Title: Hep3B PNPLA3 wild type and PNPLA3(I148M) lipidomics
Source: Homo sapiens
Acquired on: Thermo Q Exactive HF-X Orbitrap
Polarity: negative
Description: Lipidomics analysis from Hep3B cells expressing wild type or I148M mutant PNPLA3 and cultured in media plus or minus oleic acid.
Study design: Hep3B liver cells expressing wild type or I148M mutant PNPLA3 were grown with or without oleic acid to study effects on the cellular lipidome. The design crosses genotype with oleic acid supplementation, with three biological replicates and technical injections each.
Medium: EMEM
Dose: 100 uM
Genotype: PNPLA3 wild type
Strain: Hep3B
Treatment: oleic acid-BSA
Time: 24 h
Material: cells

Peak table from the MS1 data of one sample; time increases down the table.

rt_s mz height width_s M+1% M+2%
1312 484.9998 1.9e5 17 22 35
1312 241.9961 1.7e5 6 16 -
1312 339.1999 9.6e4 226 - -
1312 538.5287 8.5e4 8 - -
1312 218.8776 7.9e4 12 - -
1312 733.7443 7.8e4 17 63 -
1312 706.7168 7.1e4 14 - -
1312 524.5128 7.0e4 9 - -
1312 692.7011 6.7e4 9 - -
1312 552.5446 6.4e4 12 - -
1312 804.5761 6.2e4 31 - -
1312 650.6540 5.8e4 12 - -
1312 789.8065 5.7e4 8 68 -
1312 392.9560 5.3e4 13 - -
1312 775.7911 5.1e4 13 58 -
1312 608.6069 4.4e4 10 - -
1312 615.5028 4.3e4 9 - -
1312 556.8807 4.2e4 13 - -
1312 567.5360 4.1e4 8 - -
1313 334.9973 1.8e5 32 - -
1313 402.9846 1.8e5 37 - -
1313 470.9721 1.3e5 20 - -
1313 439.8883 5.3e4 12 - -
1313 464.9548 4.9e4 13 - -
1314 1013.8768 1.1e5 8 - -
1315 214.4857 5.0e4 13 - -
1316 435.8938 7.4e4 19 - -
1316 280.8984 7.2e4 16 - -
1316 453.9261 5.3e4 17 - -
1316 248.7135 4.2e4 7 - -
1316 240.9284 4.2e4 14 - -
1316 357.0113 4.0e4 15 - -
1317 274.9768 2.5e5 43 - -
1317 286.0269 1.7e5 15 - -
1317 400.9092 1.5e5 20 - -
1317 204.9699 1.5e5 8 - -
1317 538.9594 1.2e5 23 - -
1317 296.8931 1.1e5 14 - -
1317 359.0709 6.1e4 10 - -
1317 273.9805 5.7e4 19 - -
1318 536.8840 1.9e5 12 - -
1318 250.1082 8.2e4 8 - -
1318 430.0692 7.9e4 13 - -
1318 333.9381 7.6e4 20 - -
1318 348.9541 6.8e4 21 - -
1318 436.9496 1.0e5 46 - -
1318 247.8200 7.0e4 7 - -
1318 248.9405 7.0e4 12 - -
1319 442.8940 1.1e5 20 - -
1319 369.9649 5.1e4 8 - -
1319 469.9132 5.0e4 16 - -
1320 410.9513 7.4e4 18 - -
1320 407.1687 5.0e4 15 - -
1320 546.9269 4.5e4 37 - -
1320 315.2539 4.1e4 40 - -
1321 481.3324 1.0e5 86 - -
1321 367.9607 4.8e4 17 - -
1321 231.9854 4.3e4 18 - -
1321 696.6579 4.2e4 19 - -
1322 364.8797 4.9e4 16 - -
1328 777.6340 6.1e4 12 - -
1328 249.0297 5.7e4 6 - -
1328 795.6356 4.0e4 13 - -
1329 703.5911 4.8e4 30 - -
1329 811.5826 4.0e4 11 - -
1331 797.6029 3.4e5 13 54 17
1331 859.5879 2.2e5 13 61 21
1331 793.6294 1.6e5 16 - -
1331 843.5929 9.0e4 13 - -
1331 815.6047 7.1e4 15 - -
1331 1096.8565 4.2e4 17 - -
1332 840.6216 4.4e4 13 - -
1334 229.0900 4.1e4 15 - -
1335 674.9349 6.5e4 59 - -
1335 566.9009 4.4e4 39 - -
1335 510.8814 8.8e4 19 - -
1335 280.8983 6.9e4 16 - -
1335 295.9512 6.1e4 19 - -
1335 248.9845 4.1e4 20 - -
1335 762.7791 4.0e4 16 - -
1336 248.9760 6.3e4 17 - -
1336 582.8806 5.4e4 16 - -
1336 312.8881 4.3e4 15 - -
1336 376.9038 4.2e4 16 - -
1337 578.8691 6.9e4 41 - -
1337 290.8655 3.9e4 28 - -
1338 401.9256 5.5e4 17 - -
1339 248.8924 6.1e4 18 - -
1339 640.9116 4.3e4 23 - -
1340 299.9797 3.8e4 183 - -
1341 248.8850 8.7e4 20 - -
1341 250.1084 7.1e4 15 - -
1342 244.9005 2.2e5 193 - -
1343 214.4807 6.1e4 20 - -
1343 248.9360 4.8e4 6 - -
1343 227.9816 4.6e4 33 - -
1343 606.9476 8.7e4 47 - -
1343 621.4751 3.9e4 25 - -
1344 248.9482 1.4e5 16 - -
1344 249.0297 1.1e5 11 - -
1344 646.8569 5.2e4 27 - -
1345 229.9054 7.1e4 48 - -
1347 659.4541 4.3e4 46 - -
1351 226.9652 4.5e4 23 - -
1358 845.5978 3.8e4 17 - -
1359 525.4708 5.3e4 177 - -
1362 668.6271 6.6e4 18 - -
1363 214.4817 6.2e4 15 - -
1365 226.9657 4.6e4 7 - -
1366 572.9245 6.4e4 21 - -
1367 610.5617 7.4e4 137 - -
1367 248.9482 6.0e4 20 - -
1367 773.8120 4.0e4 10 - -
1369 248.9724 2.5e5 19 - -
1369 553.5022 4.2e4 127 - -
1374 794.6329 1.2e5 54 - -
1374 740.8470 4.4e4 33 - -
1376 248.8895 6.0e4 21 - -
1380 486.4229 4.3e4 184 - -
1381 770.9604 4.0e4 19 - -
1383 781.6077 4.4e4 21 - -
1385 541.4643 5.1e4 14 - -
1385 1079.8582 4.1e4 17 - -
1386 721.5858 4.7e4 28 - -
1387 769.5705 1.2e5 31 - -
1387 640.5956 7.4e4 186 - -
1387 778.6375 5.4e4 20 - -
1387 711.6542 4.2e4 40 - -
1387 688.9573 4.1e4 77 - -
1393 815.6045 1.5e5 31 - -
1394 329.2333 4.8e4 71 - -
1395 542.4864 4.8e4 34 - -
1396 723.6868 7.1e4 10 - -
1397 799.6098 9.6e4 31 - -
1397 471.4042 7.7e4 163 39 -
1398 773.6420 6.1e4 80 - -
1399 277.1445 4.1e4 87 - -
1400 249.0306 8.2e4 15 - -
1401 495.4784 2.7e5 152 37 -
1401 439.4156 2.7e5 184 - -
1401 425.4002 2.4e5 153 37 -
1401 241.9961 2.2e5 5 - -
1401 411.3844 1.6e5 134 - -
1401 216.9807 8.3e4 18 - -
1401 383.3531 7.7e4 20 - -
1401 248.8861 7.5e4 10 - -
1401 296.8928 7.2e4 9 - -
1401 242.9945 6.8e4 10 - -
1401 280.8984 6.6e4 7 - -
1401 295.9510 6.3e4 8 - -
1401 622.6230 5.7e4 7 - -
1401 569.4946 4.8e4 25 - -
1401 539.5050 4.5e4 81 - -
1401 549.5252 4.1e4 19 - -
1401 376.9038 4.0e4 14 - -
1402 467.4469 3.5e5 151 38 -
1402 509.4938 3.4e5 147 31 -
1402 453.4314 3.4e5 152 30 8
1402 248.9725 2.7e5 69 - -
1402 523.5096 2.1e5 150 46 -
1402 397.3686 1.7e5 154 33 -
1402 565.5567 1.4e5 63 - -
1402 579.5724 1.1e5 78 40 -
1402 483.4419 9.7e4 150 42 -
1402 297.1530 9.3e4 67 - -
1402 455.4108 9.0e4 91 46 -
1402 498.1533 7.1e4 10 - -
1402 604.8717 6.8e4 12 - -
1402 594.5914 6.3e4 12 - -
1402 587.4714 5.8e4 97 50 -
1402 247.8192 5.7e4 10 - -
1402 714.8444 5.2e4 23 - -
1402 497.4396 4.9e4 150 - -
1402 803.8226 4.7e4 6 60 -
1402 830.5932 4.6e4 40 - -
1402 507.4782 4.5e4 15 - -
1403 537.5253 2.0e5 126 54 -
1403 551.5412 1.7e5 33 - -
1403 248.9482 8.2e4 9 - -
1403 214.4821 7.3e4 20 - -
1403 663.6666 6.9e4 5 - -
1403 637.5904 6.1e4 90 - -
1403 248.9693 4.7e4 11 - -
1403 326.1876 4.5e4 77 - -
1403 650.6543 4.2e4 21 - -
1403 297.0592 4.0e4 23 - -
1404 471.3872 4.7e4 77 - -
1404 553.5021 4.3e4 90 55 -
1404 709.6465 2.8e5 160 - -
1404 702.5875 1.6e5 154 34 -
1404 593.5881 1.4e5 31 - -
1404 742.9225 5.3e4 17 - -
1404 636.6386 4.1e4 18 - -
1404 299.2591 4.0e4 11 - -
1405 583.5309 2.9e5 186 - -
1405 581.5277 1.5e5 184 44 -
1405 513.4519 1.3e5 157 - -
1405 757.6466 9.2e4 118 - -
1406 485.4199 1.2e5 187 - -
1406 213.9106 7.8e4 33 - -
1406 369.3374 4.9e4 76 - -
1408 312.1720 5.3e4 17 - -
1410 727.6482 9.0e4 151 - -
1412 473.2826 5.8e4 78 - -
1412 597.5467 5.0e4 74 - -
1415 557.5027 4.4e4 82 - -
1416 249.0348 4.3e4 12 - -
1417 748.6191 8.8e4 132 - -
1419 715.6132 9.5e4 100 - -
1419 499.4183 4.5e4 177 - -
1420 541.4848 1.1e5 185 - -
1420 621.4753 4.6e4 66 - -
1421 717.6114 4.1e4 84 - -
1422 214.4845 8.4e4 38 - -
1423 1029.8725 1.0e5 159 - -
1423 695.6559 8.7e4 157 - -
1430 1017.8376 4.3e4 52 - -
1432 569.5150 7.5e4 76 - -
1432 649.5117 6.2e4 41 47 -
1432 1142.8461 4.6e4 35 49 -
1433 794.6325 1.4e5 97 34 -
1433 716.6163 5.2e4 38 - -
1433 741.5692 4.2e4 38 - -
1433 1079.8582 3.9e4 30 - -
1436 761.6044 5.6e4 77 - -
1437 743.5955 1.9e5 177 - -
1437 751.7169 4.6e4 46 65 -
1438 714.6238 1.1e5 150 - -
1438 248.9483 4.1e4 11 - -
1438 203.0597 3.9e4 9 - -
1439 609.5584 1.8e5 185 - -
1440 249.0343 5.2e4 17 - -
1440 355.3219 4.3e4 15 - -
1440 529.4717 4.2e4 18 - -
1440 465.4312 4.0e4 96 - -
1441 499.4356 3.8e5 185 35 -
1441 1028.8695 2.3e5 193 - -
1441 457.3884 8.2e4 186 - -
1441 732.6252 5.5e4 47 - -
1442 713.6204 1.7e5 154 - -
1442 639.5941 1.4e5 186 - -
1442 440.4190 8.2e4 172 - -
1442 514.4545 5.6e4 34 - -
1442 758.6501 5.5e4 151 - -
1443 248.9451 6.8e4 21 - -
1443 248.8865 5.0e4 59 - -
1443 841.6270 5.0e4 69 - -
1443 513.4336 4.7e4 79 - -
1443 297.0591 4.2e4 59 - -
1443 521.4943 4.2e4 11 - -
1444 701.5843 2.9e5 181 - -
1444 728.6034 7.2e4 55 - -
1444 242.9945 4.3e4 12 - -
1445 214.4863 7.6e4 23 - -
1446 691.6974 4.0e4 47 - -
1447 484.4454 4.2e4 13 - -
1448 724.6895 4.3e4 62 - -
1451 735.5820 2.8e5 160 - -
1452 741.5691 4.3e4 55 - -
1453 812.5856 5.2e4 52 - -
1455 763.6045 1.2e5 98 - -
1455 280.9830 4.5e4 58 - -
1456 210.9160 4.4e4 55 - -
1458 723.6270 4.0e4 49 - -
1458 297.1621 4.0e4 192 - -
1459 1027.8664 3.2e5 193 - -
1459 584.5339 1.3e5 186 - -
1459 462.3226 6.8e4 155 - -
1459 685.5058 6.0e4 97 - -
1460 731.6225 2.6e5 151 - -
1460 727.6005 1.1e5 155 - -
1460 625.5782 5.9e4 16 - -
1460 696.6578 5.4e4 54 - -
1460 688.9574 4.0e4 46 - -
1461 744.5990 9.6e4 151 - -
1462 710.6499 1.4e5 155 - -
1462 685.5884 6.0e4 74 - -
1462 265.1480 4.4e4 52 - -
1462 412.3879 4.3e4 87 - -
1463 528.4701 2.2e5 185 - -
1463 737.5804 1.2e5 163 - -
1463 681.6153 5.1e4 46 - -
1464 611.5625 2.0e5 186 - -
1464 659.4539 4.7e4 59 - -
1464 570.5179 4.3e4 23 - -
1465 248.9725 2.4e5 55 - -
1465 667.6254 1.0e5 162 - -
1465 249.0309 4.8e4 16 - -
1465 640.9114 4.6e4 21 - -
1466 599.5075 3.9e4 33 - -
1467 657.4744 8.9e4 56 - -
1467 1012.8746 7.5e4 104 - -
1468 1079.8585 3.9e4 32 82 -
1471 249.0344 4.3e4 30 - -
1472 798.6062 3.6e5 98 - -
1472 793.6293 2.9e5 98 - -
1472 762.6011 2.1e5 99 - -
1473 742.6323 6.0e4 77 - -
1473 713.5377 5.3e4 75 - -
1476 839.6188 1.3e5 96 - -
1477 799.6095 1.3e5 58 - -
1477 1096.8563 9.4e4 56 - -
1477 738.5829 5.7e4 145 - -
1479 248.9450 4.8e4 15 - -
1480 1141.8433 5.6e4 25 - -
1481 612.5652 1.1e5 185 - -
1482 629.4436 6.2e4 7 - -
1482 677.5437 6.0e4 37 54 -
1482 795.5878 5.8e4 20 - -
1482 1142.8458 4.7e4 39 - -
1483 571.4763 5.5e4 35 - -
1485 823.6237 4.8e4 63 - -
1486 719.5867 1.3e5 99 - -
1486 1008.9007 4.8e4 34 - -
1486 248.8900 3.9e4 34 - -
1488 249.0303 4.2e4 24 - -
1489 769.5701 1.4e5 71 52 -
1489 777.6339 1.1e5 97 53 -
1489 214.4875 5.7e4 19 - -
1490 1011.8707 1.0e5 152 - -
1490 214.4837 7.2e4 43 - -
1490 857.5718 3.9e4 25 - -
1490 1018.8407 3.9e4 31 - -
1491 815.5624 4.9e4 99 - -
1492 1095.8533 1.2e5 96 - -
1492 248.8863 4.4e4 12 - -
1493 815.6044 1.6e5 97 23 -
1493 736.5854 1.6e5 97 - -
1493 840.6218 8.2e4 98 - -
1493 1007.8971 5.4e4 106 - -
1493 1017.8369 4.8e4 37 - -
1493 248.9450 4.8e4 8 - -
1494 811.5819 8.6e4 98 - -
1495 781.6079 5.4e4 41 - -
1495 1097.8598 4.1e4 13 - -
1498 720.5899 6.7e4 41 73 -
1499 299.9190 2.6e5 103 18 -
1499 248.9727 1.6e5 7 - -
1499 861.5924 1.1e5 97 - -
1500 843.5927 3.0e5 61 71 24
1501 236.9300 3.0e5 8 - -
1501 204.9400 2.5e5 5 - -
1501 233.9303 2.3e5 7 - -
1501 234.9292 2.3e5 5 - -
1501 230.9314 1.9e5 5 - -
1501 238.9319 1.8e5 6 - -
1501 724.8732 1.7e5 5 - -
1501 202.9392 1.5e5 12 - -
1501 232.9302 1.2e5 79 17 -
1501 206.9421 9.7e4 5 - -
1501 203.9405 8.6e4 8 - -
1501 860.8481 7.3e4 3 - -
1502 656.8855 2.7e5 5 12 -
1502 536.8842 2.4e5 5 - -
1502 604.8718 2.0e5 5 - -
1502 288.1399 1.5e5 11 - -
1502 367.9066 1.5e5 8 18 -
1502 672.8600 1.4e5 5 - -
1502 740.8477 1.1e5 5 - -
1502 650.8672 1.1e5 5 - -
1502 792.8612 1.0e5 5 - -
1502 718.8556 9.1e4 5 - -
1502 435.8939 7.9e4 7 - -
1502 274.0880 7.2e4 11 - -
1502 439.8885 7.2e4 6 - -
1502 371.9013 6.9e4 7 - -
1502 702.8792 5.8e4 5 - -
1502 808.8337 5.7e4 4 - -
1502 552.8579 5.3e4 4 - -
1502 624.8676 4.8e4 5 - -
1502 507.8757 4.6e4 5 - -
1502 854.8305 4.5e4 4 - -
1502 876.8228 4.5e4 5 - -
1502 229.0899 4.4e4 15 - -
1503 264.9344 3.9e5 5 - -
1503 400.9092 3.3e5 5 6 -
1503 446.9056 3.0e5 6 10 -
1503 468.8966 3.0e5 5 - -
1503 430.9283 2.8e5 4 23 13
1503 514.8928 2.3e5 6 12 -
1503 582.8800 1.8e5 5 16 -
1503 498.9159 1.8e5 5 17 -
1503 566.9033 1.3e5 6 - -
1503 394.8922 1.1e5 5 - -
1503 362.8755 9.3e4 11 28 -
1503 530.8673 8.8e4 5 - -
1503 336.9416 8.6e4 5 - -
1503 634.8910 8.3e4 6 - -
1503 462.8796 7.9e4 4 - -
1503 598.8546 6.4e4 5 - -
1503 326.9046 6.3e4 5 - -
1503 396.8908 6.1e4 6 - -
1503 303.9134 6.1e4 14 - -
1503 484.8708 6.0e4 4 - -
1503 620.8457 5.7e4 4 - -
1503 786.8436 5.3e4 6 - -
1503 404.9297 5.3e4 6 - -
1503 254.9168 4.8e4 5 - -
1503 472.9165 4.7e4 6 - -
1503 666.8426 4.4e4 6 - -
